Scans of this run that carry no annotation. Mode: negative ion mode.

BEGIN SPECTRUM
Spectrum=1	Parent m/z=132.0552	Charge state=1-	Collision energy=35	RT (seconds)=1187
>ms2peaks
m=65.0130 h=95
m=65.9971 h=31
m=67.0286 h=25
m=71.0123 h=19
m=82.0395 h=26
m=91.0286 h=96
m=92.0238 h=33
m=92.0320 h=43
m=105.0445 h=28
m=106.0285 h=21
m=106.0394 h=100
m=107.0235 h=35
m=115.0021 h=33
m=115.9192 h=83
END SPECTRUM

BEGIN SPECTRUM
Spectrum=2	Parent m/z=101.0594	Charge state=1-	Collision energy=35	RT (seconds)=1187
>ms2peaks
m=56.9944 h=6
m=60.9916 h=4
m=73.0391 h=1
m=74.0232 h=1
m=101.0593 h=100
END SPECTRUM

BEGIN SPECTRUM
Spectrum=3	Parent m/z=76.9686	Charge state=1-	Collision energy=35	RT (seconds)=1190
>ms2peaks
m=58.9705 h=2
m=59.9659 h=1
m=59.9839 h=2
m=76.9685 h=100
END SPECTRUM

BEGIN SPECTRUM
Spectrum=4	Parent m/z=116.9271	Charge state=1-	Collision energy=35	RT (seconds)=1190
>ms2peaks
m=59.0125 h=1
m=60.9916 h=4
m=71.0485 h=1
m=72.9684 h=1
m=73.0280 h=13
m=90.0082 h=8
m=94.9914 h=8
m=99.9242 h=23
m=100.9243 h=1
m=116.9269 h=100
END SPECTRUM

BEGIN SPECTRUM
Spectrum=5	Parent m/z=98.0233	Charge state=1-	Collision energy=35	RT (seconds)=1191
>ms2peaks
m=58.9090 h=1
m=66.0083 h=1
m=68.9942 h=2
m=70.0281 h=2
m=80.0239 h=1
m=98.0232 h=100
END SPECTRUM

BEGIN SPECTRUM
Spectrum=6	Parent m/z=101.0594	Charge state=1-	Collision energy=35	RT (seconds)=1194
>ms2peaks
m=58.3101 h=65
m=59.0121 h=70
m=70.2976 h=69
m=70.3419 h=68
m=78.2919 h=71
m=91.1754 h=100
m=94.7545 h=75
END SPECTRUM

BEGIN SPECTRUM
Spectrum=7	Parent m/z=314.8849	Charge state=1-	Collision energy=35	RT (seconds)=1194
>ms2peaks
m=274.8923 h=16
m=296.8741 h=100
m=314.8844 h=98
END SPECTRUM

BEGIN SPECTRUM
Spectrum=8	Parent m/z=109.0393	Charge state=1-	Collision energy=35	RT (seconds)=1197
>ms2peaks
m=51.9042 h=6
m=67.0171 h=8
m=67.0287 h=8
m=68.0126 h=100
m=83.0126 h=8
m=83.0235 h=16
m=83.0485 h=10
m=94.0283 h=8
END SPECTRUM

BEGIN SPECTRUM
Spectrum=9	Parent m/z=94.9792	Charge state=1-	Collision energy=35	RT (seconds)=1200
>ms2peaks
m=58.9704 h=3
m=76.9685 h=100
m=94.9792 h=39
END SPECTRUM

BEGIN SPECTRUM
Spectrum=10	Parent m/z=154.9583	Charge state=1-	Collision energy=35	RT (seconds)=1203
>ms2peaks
m=76.9686 h=1
m=136.9474 h=3
m=154.9582 h=100
END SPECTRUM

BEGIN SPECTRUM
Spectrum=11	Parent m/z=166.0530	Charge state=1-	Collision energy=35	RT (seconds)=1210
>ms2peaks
m=68.9942 h=1
m=79.9558 h=37
m=80.9637 h=3
m=166.0529 h=100
END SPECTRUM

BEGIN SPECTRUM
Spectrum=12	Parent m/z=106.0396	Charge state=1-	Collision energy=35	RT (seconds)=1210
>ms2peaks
m=64.0178 h=8
m=65.0131 h=21
m=65.9970 h=2
m=79.0286 h=2
m=106.0396 h=100
END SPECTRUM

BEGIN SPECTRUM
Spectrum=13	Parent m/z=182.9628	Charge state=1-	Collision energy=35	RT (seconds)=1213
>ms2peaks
m=112.9595 h=100
m=156.0546 h=23
END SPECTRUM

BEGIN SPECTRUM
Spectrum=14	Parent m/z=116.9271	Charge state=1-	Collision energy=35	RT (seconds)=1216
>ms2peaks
m=60.9916 h=3
m=71.0485 h=1
m=73.0280 h=14
m=90.0082 h=12
m=94.9915 h=5
m=99.0072 h=1
m=99.9242 h=20
m=100.9244 h=1
m=116.9270 h=100
END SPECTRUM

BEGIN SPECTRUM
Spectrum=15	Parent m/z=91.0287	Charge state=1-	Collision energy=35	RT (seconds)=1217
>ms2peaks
m=50.0021 h=1
m=64.0178 h=5
m=65.0130 h=9
m=74.9893 h=38
m=75.9606 h=5
m=91.0287 h=100
END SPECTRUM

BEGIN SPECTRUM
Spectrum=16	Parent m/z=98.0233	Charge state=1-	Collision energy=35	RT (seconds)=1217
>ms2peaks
m=62.9711 h=1
m=66.0080 h=2
m=68.0120 h=1
m=68.9942 h=3
m=70.0284 h=3
m=70.0549 h=1
m=98.0232 h=100
END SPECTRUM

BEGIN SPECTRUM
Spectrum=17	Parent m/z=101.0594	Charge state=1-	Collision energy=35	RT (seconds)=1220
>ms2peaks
m=51.9532 h=1
m=56.9944 h=6
m=58.0284 h=1
m=60.9886 h=1
m=60.9916 h=4
m=70.0955 h=1
m=73.0394 h=2
m=101.0593 h=100
END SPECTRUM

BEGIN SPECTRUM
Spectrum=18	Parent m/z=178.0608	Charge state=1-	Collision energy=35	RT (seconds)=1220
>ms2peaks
m=82.0396 h=90
m=83.0233 h=82
m=109.0394 h=100
m=137.0342 h=67
END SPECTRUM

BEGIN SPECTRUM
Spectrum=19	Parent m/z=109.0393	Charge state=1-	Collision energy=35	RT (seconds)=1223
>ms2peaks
m=58.0284 h=7
m=58.9127 h=6
m=58.9969 h=5
m=67.0287 h=8
m=68.0127 h=100
m=76.9880 h=5
m=83.0121 h=9
m=83.0237 h=11
m=83.0486 h=14
END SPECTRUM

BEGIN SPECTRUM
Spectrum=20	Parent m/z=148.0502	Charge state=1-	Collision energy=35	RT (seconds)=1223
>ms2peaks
m=65.0130 h=45
m=65.9971 h=43
m=67.0287 h=25
m=81.0444 h=29
m=95.0235 h=15
m=106.0396 h=100
m=107.0235 h=41
m=108.0549 h=24
m=119.0236 h=17
m=121.0283 h=19
m=121.0503 h=21
m=122.0233 h=37
m=122.0344 h=39
m=123.0184 h=17
END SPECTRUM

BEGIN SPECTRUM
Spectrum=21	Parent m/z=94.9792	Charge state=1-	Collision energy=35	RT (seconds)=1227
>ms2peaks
m=58.9705 h=3
m=76.9685 h=100
m=94.9792 h=40
END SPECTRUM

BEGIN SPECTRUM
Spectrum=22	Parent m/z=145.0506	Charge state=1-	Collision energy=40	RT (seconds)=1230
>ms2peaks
m=65.0131 h=96
m=65.9969 h=52
m=67.0287 h=37
m=82.0395 h=47
m=85.0281 h=22
m=87.0073 h=32
m=90.0084 h=30
m=91.0286 h=23
m=105.0442 h=89
m=106.0395 h=100
m=118.0400 h=23
m=120.0190 h=23
m=120.0552 h=55
m=121.0392 h=61
END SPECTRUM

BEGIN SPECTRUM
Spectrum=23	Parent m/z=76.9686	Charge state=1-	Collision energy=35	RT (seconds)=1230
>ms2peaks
m=58.9704 h=2
m=59.9838 h=2
m=76.9685 h=100
END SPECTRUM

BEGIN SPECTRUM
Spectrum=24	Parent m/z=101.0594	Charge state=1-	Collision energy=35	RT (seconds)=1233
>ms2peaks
m=50.1226 h=69
m=56.1164 h=84
m=59.3173 h=69
m=59.7386 h=82
m=62.9740 h=70
m=63.4340 h=91
m=71.4978 h=95
m=73.0273 h=90
m=79.6602 h=100
END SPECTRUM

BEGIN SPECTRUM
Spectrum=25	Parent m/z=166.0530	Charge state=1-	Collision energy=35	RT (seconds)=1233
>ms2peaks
m=68.9942 h=1
m=79.9558 h=38
m=80.9637 h=3
m=166.0529 h=100
END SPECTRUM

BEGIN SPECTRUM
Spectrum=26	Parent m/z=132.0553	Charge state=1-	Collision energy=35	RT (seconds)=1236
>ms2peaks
m=64.0180 h=20
m=65.0131 h=80
m=65.9971 h=33
m=68.0320 h=14
m=71.0123 h=16
m=82.0398 h=21
m=91.0286 h=88
m=92.0240 h=18
m=92.0320 h=22
m=105.0445 h=20
m=106.0396 h=100
m=107.0236 h=43
m=115.0022 h=19
m=115.9197 h=30
END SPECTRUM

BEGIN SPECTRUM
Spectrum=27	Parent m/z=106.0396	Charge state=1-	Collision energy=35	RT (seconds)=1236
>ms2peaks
m=64.0178 h=8
m=65.0130 h=19
m=65.9971 h=2
m=79.0287 h=1
m=106.0395 h=100
END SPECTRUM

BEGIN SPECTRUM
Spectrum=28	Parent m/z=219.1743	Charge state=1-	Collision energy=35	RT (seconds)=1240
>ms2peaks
m=56.0105 h=1
m=82.0390 h=1
m=219.1741 h=100
END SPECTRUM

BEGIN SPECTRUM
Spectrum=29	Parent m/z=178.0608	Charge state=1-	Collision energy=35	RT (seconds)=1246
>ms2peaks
m=53.0738 h=43
m=56.9944 h=40
m=66.9115 h=40
m=74.9090 h=41
m=96.0076 h=55
m=109.0390 h=100
m=136.0500 h=61
m=142.8927 h=42
m=161.0452 h=52
END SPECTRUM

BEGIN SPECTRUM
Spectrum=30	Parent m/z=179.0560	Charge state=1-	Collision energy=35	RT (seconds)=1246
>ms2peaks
m=54.9500 h=44
m=59.9368 h=45
m=82.0396 h=77
m=118.8964 h=58
m=154.9581 h=100
END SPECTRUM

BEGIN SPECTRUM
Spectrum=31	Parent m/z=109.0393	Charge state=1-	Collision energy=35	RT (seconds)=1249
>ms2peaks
m=58.0285 h=6
m=65.9969 h=10
m=67.0174 h=12
m=68.0127 h=100
m=69.0444 h=6
m=83.0125 h=5
m=83.0234 h=15
m=83.0488 h=8
m=96.9530 h=6
END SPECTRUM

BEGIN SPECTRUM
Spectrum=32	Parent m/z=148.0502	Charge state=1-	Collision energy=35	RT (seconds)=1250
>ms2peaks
m=65.0128 h=27
m=65.9969 h=39
m=67.0285 h=26
m=81.0442 h=25
m=106.0396 h=100
m=107.0233 h=20
m=108.0553 h=28
m=109.0392 h=18
m=121.0277 h=20
m=121.0507 h=28
m=122.0234 h=45
m=122.0343 h=61
m=123.0187 h=40
m=123.0541 h=16
END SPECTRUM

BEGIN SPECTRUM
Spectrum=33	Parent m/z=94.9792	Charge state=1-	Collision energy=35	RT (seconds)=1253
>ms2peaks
m=58.9705 h=3
m=76.9685 h=100
m=94.9792 h=40
END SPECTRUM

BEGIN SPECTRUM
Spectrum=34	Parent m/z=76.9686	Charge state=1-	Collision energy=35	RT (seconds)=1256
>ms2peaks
m=58.9705 h=2
m=59.9658 h=1
m=59.9838 h=2
m=76.9685 h=100
END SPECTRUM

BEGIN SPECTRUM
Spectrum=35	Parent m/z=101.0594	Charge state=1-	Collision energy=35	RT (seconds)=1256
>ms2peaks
m=56.9944 h=6
m=58.0282 h=1
m=60.9916 h=5
m=73.0393 h=1
m=101.0593 h=100
END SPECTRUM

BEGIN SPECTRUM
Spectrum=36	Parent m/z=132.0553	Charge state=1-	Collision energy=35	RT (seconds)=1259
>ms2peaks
m=64.0177 h=17
m=65.0130 h=76
m=65.9970 h=21
m=68.0320 h=13
m=82.0394 h=18
m=91.0287 h=100
m=92.0126 h=17
m=92.0239 h=23
m=92.0319 h=16
m=105.0442 h=18
m=106.0395 h=78
m=107.0235 h=34
m=115.0024 h=31
m=115.9192 h=28
END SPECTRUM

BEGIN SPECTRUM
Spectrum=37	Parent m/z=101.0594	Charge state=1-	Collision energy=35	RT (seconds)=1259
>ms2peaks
m=52.9733 h=47
m=57.0332 h=81
m=59.0124 h=100
m=64.0533 h=56
END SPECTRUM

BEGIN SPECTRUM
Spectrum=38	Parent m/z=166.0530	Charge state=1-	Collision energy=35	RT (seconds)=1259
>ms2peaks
m=68.9943 h=1
m=79.9558 h=37
m=80.9637 h=3
m=166.0528 h=100
END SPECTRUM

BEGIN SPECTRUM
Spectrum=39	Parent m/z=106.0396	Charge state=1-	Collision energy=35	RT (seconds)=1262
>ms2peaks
m=64.0178 h=9
m=65.0130 h=20
m=65.9970 h=2
m=79.0286 h=1
m=106.0395 h=100
END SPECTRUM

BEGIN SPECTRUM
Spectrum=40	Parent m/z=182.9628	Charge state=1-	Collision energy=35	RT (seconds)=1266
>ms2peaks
m=51.9743 h=8
m=59.0349 h=9
m=68.9941 h=14
m=82.0280 h=11
m=86.0073 h=9
m=112.9596 h=100
m=112.9838 h=17
m=139.0748 h=11
m=144.8169 h=11
m=156.0553 h=21
END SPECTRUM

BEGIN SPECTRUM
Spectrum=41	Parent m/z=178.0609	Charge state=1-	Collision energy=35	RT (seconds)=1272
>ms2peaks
m=82.0398 h=65
m=97.0392 h=52
m=108.0553 h=62
m=109.0393 h=100
m=110.0342 h=72
m=118.0401 h=60
m=122.9656 h=67
m=137.0444 h=62
m=152.0454 h=75
m=161.0451 h=82
END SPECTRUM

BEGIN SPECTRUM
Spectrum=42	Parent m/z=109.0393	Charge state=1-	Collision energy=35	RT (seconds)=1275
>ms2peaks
m=54.0357 h=4
m=65.9972 h=7
m=67.0174 h=7
m=67.0284 h=4
m=68.0127 h=100
m=69.0441 h=4
m=83.0235 h=9
m=83.0487 h=5
m=84.0439 h=4
END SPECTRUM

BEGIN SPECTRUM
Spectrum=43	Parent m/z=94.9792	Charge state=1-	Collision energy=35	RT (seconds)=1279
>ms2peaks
m=58.9704 h=3
m=76.9685 h=100
m=94.9792 h=40
END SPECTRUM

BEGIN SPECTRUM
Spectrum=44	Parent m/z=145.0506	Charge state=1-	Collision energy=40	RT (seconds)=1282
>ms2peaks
m=65.0130 h=100
m=65.9970 h=50
m=67.0286 h=27
m=68.0127 h=21
m=82.0395 h=36
m=85.0280 h=26
m=87.0072 h=36
m=91.0286 h=21
m=105.0444 h=67
m=106.0395 h=83
m=107.0232 h=19
m=120.0191 h=30
m=120.0551 h=49
m=121.0395 h=45
END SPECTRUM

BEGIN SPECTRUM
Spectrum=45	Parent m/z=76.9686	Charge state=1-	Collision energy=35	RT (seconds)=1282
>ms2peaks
m=58.9705 h=3
m=59.9658 h=1
m=59.9838 h=3
m=76.9685 h=100
END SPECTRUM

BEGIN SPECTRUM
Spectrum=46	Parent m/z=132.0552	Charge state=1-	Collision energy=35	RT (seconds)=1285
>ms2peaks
m=65.0130 h=75
m=65.9970 h=38
m=67.0287 h=22
m=71.0121 h=15
m=82.0394 h=15
m=91.0286 h=87
m=92.0129 h=17
m=92.0242 h=23
m=92.0321 h=21
m=106.0281 h=17
m=106.0395 h=100
m=107.0236 h=42
m=115.0023 h=21
m=115.9192 h=35
END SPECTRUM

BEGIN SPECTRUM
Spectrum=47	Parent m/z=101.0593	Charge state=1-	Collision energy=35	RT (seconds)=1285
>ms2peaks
m=51.0931 h=70
m=56.7976 h=65
m=59.0124 h=100
END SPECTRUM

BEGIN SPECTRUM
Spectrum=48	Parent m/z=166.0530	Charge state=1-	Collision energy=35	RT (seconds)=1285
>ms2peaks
m=68.9943 h=1
m=79.9558 h=37
m=80.9637 h=3
m=166.0529 h=100
END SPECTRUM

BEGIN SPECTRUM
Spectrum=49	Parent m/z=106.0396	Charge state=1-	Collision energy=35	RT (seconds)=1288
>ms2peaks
m=64.0178 h=10
m=65.0130 h=20
m=65.9970 h=2
m=79.0286 h=2
m=106.0395 h=100
END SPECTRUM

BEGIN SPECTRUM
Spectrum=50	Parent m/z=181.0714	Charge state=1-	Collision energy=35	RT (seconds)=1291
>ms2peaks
m=57.9079 h=87
m=101.9937 h=100
m=144.9620 h=92
END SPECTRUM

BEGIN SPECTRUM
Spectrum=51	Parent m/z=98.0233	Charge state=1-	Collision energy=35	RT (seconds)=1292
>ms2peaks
m=68.9941 h=2
m=70.0283 h=3
m=80.0128 h=1
m=80.0241 h=2
m=95.8975 h=1
m=98.0232 h=100
END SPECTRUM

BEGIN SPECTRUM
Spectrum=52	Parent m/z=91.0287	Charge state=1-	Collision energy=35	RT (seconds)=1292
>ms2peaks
m=50.0022 h=1
m=61.0896 h=1
m=64.0177 h=3
m=65.0131 h=10
m=74.9893 h=30
m=75.0198 h=1
m=75.9608 h=5
m=91.0286 h=100
END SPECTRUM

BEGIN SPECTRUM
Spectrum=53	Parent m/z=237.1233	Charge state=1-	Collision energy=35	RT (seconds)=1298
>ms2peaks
m=137.0702 h=2
m=193.1331 h=15
m=237.1236 h=100
END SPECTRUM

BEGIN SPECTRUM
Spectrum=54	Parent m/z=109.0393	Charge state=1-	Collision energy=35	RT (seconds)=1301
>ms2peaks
m=58.0284 h=7
m=65.9971 h=3
m=67.0173 h=5
m=67.0286 h=10
m=68.0127 h=100
m=68.9967 h=3
m=70.0283 h=5
m=83.0236 h=7
m=83.0486 h=6
m=84.0074 h=4
m=84.0442 h=4
m=96.9352 h=4
END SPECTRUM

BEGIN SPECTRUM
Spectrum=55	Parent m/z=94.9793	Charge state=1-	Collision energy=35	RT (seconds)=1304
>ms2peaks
m=58.9705 h=3
m=76.9686 h=100
m=94.9792 h=41
END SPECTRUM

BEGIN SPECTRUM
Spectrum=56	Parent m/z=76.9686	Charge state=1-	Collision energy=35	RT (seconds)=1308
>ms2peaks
m=58.9705 h=3
m=59.9659 h=1
m=59.9838 h=3
m=76.9685 h=100
END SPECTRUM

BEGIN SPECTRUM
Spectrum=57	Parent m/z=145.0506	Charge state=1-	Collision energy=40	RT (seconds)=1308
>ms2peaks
m=65.0131 h=96
m=65.9969 h=52
m=67.0285 h=43
m=79.0286 h=23
m=81.0444 h=23
m=87.0072 h=44
m=90.0081 h=25
m=91.0286 h=32
m=92.0238 h=23
m=105.0445 h=83
m=106.0395 h=100
m=120.0189 h=47
m=120.0555 h=43
m=121.0395 h=71
END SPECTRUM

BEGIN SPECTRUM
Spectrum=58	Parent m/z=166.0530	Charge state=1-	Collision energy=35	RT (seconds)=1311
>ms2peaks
m=68.9943 h=1
m=79.9558 h=37
m=80.9637 h=3
m=166.0529 h=100
END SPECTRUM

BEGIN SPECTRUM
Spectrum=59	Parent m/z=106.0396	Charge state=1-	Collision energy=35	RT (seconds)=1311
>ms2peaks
m=64.0178 h=9
m=65.0130 h=20
m=65.9971 h=3
m=66.0084 h=1
m=79.0286 h=1
m=106.0396 h=100
END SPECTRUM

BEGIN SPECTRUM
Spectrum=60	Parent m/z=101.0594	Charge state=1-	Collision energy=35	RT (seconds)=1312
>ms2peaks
m=53.9876 h=1
m=56.9944 h=6
m=58.0282 h=2
m=60.9916 h=3
m=73.0392 h=2
m=101.0593 h=100
END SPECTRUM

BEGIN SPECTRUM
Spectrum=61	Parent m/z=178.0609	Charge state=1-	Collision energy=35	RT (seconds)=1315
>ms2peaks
m=56.9945 h=77
m=67.0218 h=58
m=82.0397 h=100
m=83.0236 h=90
m=94.9908 h=69
m=95.0237 h=61
m=96.0072 h=59
m=109.0393 h=88
m=125.1035 h=68
m=136.0502 h=73
m=152.0450 h=84
m=161.0455 h=100
END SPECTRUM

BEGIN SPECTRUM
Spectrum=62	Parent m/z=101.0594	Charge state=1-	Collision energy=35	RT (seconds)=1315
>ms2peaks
m=59.0123 h=96
m=71.4825 h=88
m=98.7574 h=100
END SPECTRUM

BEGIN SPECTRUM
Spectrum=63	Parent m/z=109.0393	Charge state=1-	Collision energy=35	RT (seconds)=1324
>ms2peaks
m=56.9600 h=3
m=58.0282 h=3
m=65.9971 h=6
m=67.0175 h=6
m=67.0286 h=7
m=68.0127 h=100
m=69.0331 h=3
m=69.0442 h=5
m=83.0234 h=8
END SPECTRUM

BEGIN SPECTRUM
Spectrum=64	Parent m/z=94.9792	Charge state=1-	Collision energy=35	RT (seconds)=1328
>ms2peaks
m=58.9705 h=3
m=76.9685 h=100
m=94.9792 h=40
END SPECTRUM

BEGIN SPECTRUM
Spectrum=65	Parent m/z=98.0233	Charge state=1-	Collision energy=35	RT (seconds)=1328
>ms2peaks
m=62.9831 h=1
m=66.0084 h=2
m=68.9942 h=3
m=70.0283 h=3
m=80.0126 h=2
m=80.0239 h=2
m=98.0232 h=100
END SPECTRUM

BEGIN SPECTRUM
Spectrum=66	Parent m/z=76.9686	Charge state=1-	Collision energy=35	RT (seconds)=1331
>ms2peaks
m=58.9705 h=3
m=59.9659 h=1
m=59.9838 h=4
m=76.9685 h=100
END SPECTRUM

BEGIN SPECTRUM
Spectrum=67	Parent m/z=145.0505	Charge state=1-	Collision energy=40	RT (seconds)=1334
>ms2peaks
m=65.0130 h=91
m=65.9970 h=49
m=67.0287 h=31
m=81.0444 h=18
m=85.0283 h=17
m=87.0070 h=27
m=91.0287 h=24
m=105.0442 h=54
m=106.0396 h=100
m=107.0236 h=19
m=118.0394 h=25
m=120.0190 h=34
m=120.0552 h=45
m=121.0394 h=52
END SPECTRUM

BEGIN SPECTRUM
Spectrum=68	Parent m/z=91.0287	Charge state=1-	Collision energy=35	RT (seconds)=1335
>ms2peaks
m=50.0022 h=2
m=59.9659 h=1
m=64.0178 h=5
m=65.0131 h=12
m=66.9064 h=1
m=74.9893 h=29
m=75.9607 h=4
m=91.0287 h=100
END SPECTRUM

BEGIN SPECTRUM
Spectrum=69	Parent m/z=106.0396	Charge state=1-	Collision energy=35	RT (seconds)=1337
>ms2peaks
m=64.0178 h=8
m=65.0130 h=20
m=65.9970 h=3
m=79.0289 h=2
m=106.0395 h=100
END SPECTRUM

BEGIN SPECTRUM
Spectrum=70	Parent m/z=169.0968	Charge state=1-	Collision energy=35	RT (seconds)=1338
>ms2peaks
m=71.0124 h=7
m=91.0283 h=3
m=110.9015 h=3
m=125.0953 h=3
m=140.0712 h=3
m=142.0396 h=4
m=150.9692 h=8
m=169.0969 h=100
END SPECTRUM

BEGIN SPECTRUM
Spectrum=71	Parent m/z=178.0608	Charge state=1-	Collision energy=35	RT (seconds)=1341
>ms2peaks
m=55.0109 h=47
m=60.9516 h=44
m=62.9091 h=43
m=81.0439 h=53
m=82.0395 h=62
m=85.9504 h=52
m=98.0233 h=57
m=109.0388 h=100
m=111.8476 h=49
m=119.9318 h=44
m=136.0499 h=84
m=137.0345 h=53
m=152.0448 h=67
m=156.9561 h=66
END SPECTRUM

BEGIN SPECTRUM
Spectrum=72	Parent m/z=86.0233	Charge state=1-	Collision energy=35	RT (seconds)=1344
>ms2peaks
m=55.0210 h=4
m=57.9919 h=5
m=68.0128 h=6
m=86.0232 h=100
END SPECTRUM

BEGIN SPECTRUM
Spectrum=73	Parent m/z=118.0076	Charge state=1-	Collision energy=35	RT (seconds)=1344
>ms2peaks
m=64.0178 h=9
m=65.0130 h=10
m=65.9970 h=3
m=67.0288 h=3
m=77.0130 h=6
m=91.0286 h=18
m=92.0126 h=4
m=94.9915 h=100
m=100.9242 h=3
m=118.0076 h=6
END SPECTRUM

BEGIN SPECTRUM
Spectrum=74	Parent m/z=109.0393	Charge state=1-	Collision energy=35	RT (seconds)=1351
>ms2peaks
m=58.0283 h=7
m=60.0563 h=3
m=65.9968 h=5
m=67.0286 h=7
m=68.0127 h=100
m=69.0443 h=4
m=83.0124 h=3
m=83.0236 h=5
m=83.0485 h=6
m=84.0075 h=5
END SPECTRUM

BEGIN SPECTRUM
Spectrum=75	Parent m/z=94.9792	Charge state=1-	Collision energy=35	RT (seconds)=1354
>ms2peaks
m=58.9705 h=3
m=76.9685 h=100
m=94.9792 h=43
END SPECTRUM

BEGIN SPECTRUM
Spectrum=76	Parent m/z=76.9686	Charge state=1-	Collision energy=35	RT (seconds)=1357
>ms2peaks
m=58.9705 h=2
m=59.9838 h=5
m=76.9686 h=100
END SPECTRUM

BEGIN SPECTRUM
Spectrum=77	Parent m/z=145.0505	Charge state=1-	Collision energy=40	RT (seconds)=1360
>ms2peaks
m=65.0131 h=100
m=65.9971 h=78
m=79.0286 h=23
m=81.0444 h=25
m=82.0283 h=20
m=82.0396 h=25
m=91.0283 h=24
m=105.0442 h=65
m=106.0395 h=99
m=107.0233 h=22
m=119.0229 h=19
m=120.0188 h=49
m=120.0551 h=47
m=121.0391 h=46
END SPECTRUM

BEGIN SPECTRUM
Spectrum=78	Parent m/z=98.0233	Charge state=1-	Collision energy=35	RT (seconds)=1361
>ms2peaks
m=66.0081 h=1
m=68.9944 h=2
m=70.0283 h=2
m=71.0123 h=1
m=74.9202 h=1
m=77.9680 h=1
m=80.0126 h=1
m=80.0239 h=1
m=98.0233 h=100
END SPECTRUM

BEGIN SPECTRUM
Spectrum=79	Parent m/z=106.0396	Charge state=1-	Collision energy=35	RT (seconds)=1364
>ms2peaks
m=64.0178 h=9
m=65.0130 h=20
m=65.9970 h=3
m=79.0287 h=1
m=106.0395 h=100
END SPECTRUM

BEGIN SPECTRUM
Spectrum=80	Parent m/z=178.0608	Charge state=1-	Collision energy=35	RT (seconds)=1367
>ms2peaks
m=56.9943 h=37
m=67.0287 h=34
m=79.9556 h=37
m=82.0398 h=76
m=96.0074 h=54
m=109.0393 h=100
m=121.0282 h=47
m=122.9658 h=72
m=136.0502 h=57
m=137.0346 h=53
m=140.9760 h=58
m=151.0734 h=38
m=152.0446 h=48
m=161.0452 h=36
END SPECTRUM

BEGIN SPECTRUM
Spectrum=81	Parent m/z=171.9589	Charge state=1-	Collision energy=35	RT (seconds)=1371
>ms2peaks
m=65.9946 h=21
m=76.9686 h=4
m=130.0394 h=4
m=136.1137 h=2
m=145.0392 h=5
m=145.0501 h=3
m=154.9458 h=100
m=154.9583 h=23
END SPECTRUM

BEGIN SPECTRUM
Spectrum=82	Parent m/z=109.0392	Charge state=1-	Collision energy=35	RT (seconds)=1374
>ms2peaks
m=58.0284 h=4
m=65.0132 h=4
m=65.9969 h=8
m=67.0286 h=7
m=68.0127 h=100
m=68.9966 h=2
m=70.0282 h=3
m=74.9848 h=3
m=83.0123 h=3
m=83.0234 h=7
m=83.0486 h=3
m=84.0076 h=4
m=96.0314 h=4
END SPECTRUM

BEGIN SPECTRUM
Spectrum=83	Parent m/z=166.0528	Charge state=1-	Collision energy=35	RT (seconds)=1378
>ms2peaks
m=58.9051 h=4
m=81.9516 h=100
m=81.9598 h=16
m=82.9593 h=6
m=83.0231 h=5
m=85.0389 h=9
m=110.0227 h=8
m=150.9678 h=6
m=153.0044 h=7
END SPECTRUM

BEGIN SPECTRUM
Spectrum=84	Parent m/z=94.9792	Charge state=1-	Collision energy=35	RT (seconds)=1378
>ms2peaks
m=76.9685 h=100
m=94.9791 h=31
END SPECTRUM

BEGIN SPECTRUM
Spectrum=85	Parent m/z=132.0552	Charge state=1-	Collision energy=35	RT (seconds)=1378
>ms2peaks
m=65.0131 h=94
m=65.9969 h=26
m=67.0287 h=26
m=80.9634 h=15
m=81.0443 h=16
m=82.0395 h=17
m=91.0286 h=98
m=92.0127 h=17
m=92.0239 h=37
m=92.0319 h=21
m=106.0396 h=100
m=106.0467 h=13
m=107.0240 h=45
m=115.9192 h=97
END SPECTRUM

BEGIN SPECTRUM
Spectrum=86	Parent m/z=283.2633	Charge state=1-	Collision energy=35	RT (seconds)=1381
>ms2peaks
m=274.9371 h=1
m=283.2630 h=100
END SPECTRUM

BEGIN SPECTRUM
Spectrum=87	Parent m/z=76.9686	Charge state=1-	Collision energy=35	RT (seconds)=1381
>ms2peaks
m=59.9659 h=1
m=76.9685 h=100
END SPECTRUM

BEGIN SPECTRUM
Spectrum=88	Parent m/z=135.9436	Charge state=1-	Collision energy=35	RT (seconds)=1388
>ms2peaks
m=109.9405 h=100
m=135.9435 h=63
END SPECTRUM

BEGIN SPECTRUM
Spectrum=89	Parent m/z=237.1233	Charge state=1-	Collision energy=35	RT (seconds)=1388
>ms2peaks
m=131.0690 h=1
m=188.9382 h=6
m=193.1330 h=16
m=206.9491 h=5
m=237.1234 h=100
END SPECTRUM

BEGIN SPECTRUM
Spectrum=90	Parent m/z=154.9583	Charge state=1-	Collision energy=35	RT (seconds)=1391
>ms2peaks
m=84.0204 h=2
m=129.8452 h=2
m=136.9476 h=2
m=150.0646 h=1
m=154.9584 h=100
END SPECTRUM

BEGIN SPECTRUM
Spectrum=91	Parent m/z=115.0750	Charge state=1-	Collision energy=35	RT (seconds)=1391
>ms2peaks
m=56.9944 h=3
m=59.0123 h=5
m=59.9838 h=10
m=71.0123 h=20
m=71.0487 h=20
m=73.0390 h=5
m=87.0550 h=7
m=99.9246 h=7
m=115.0749 h=100
END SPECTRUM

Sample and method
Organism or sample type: Mus musculus
Mass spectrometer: Thermo Q Exactive Orbitrap
Preparation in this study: Tissue homogenized in cold 80% methanol, dried, reconstituted in 50% acetonitrile; HILIC (ZIC-pHILIC) on Vanquish UHPLC with Q Exactive, polarity switching, 13C-glucose tracing.
Material: placenta
Genotype: Akita (diabetic dam)
Method: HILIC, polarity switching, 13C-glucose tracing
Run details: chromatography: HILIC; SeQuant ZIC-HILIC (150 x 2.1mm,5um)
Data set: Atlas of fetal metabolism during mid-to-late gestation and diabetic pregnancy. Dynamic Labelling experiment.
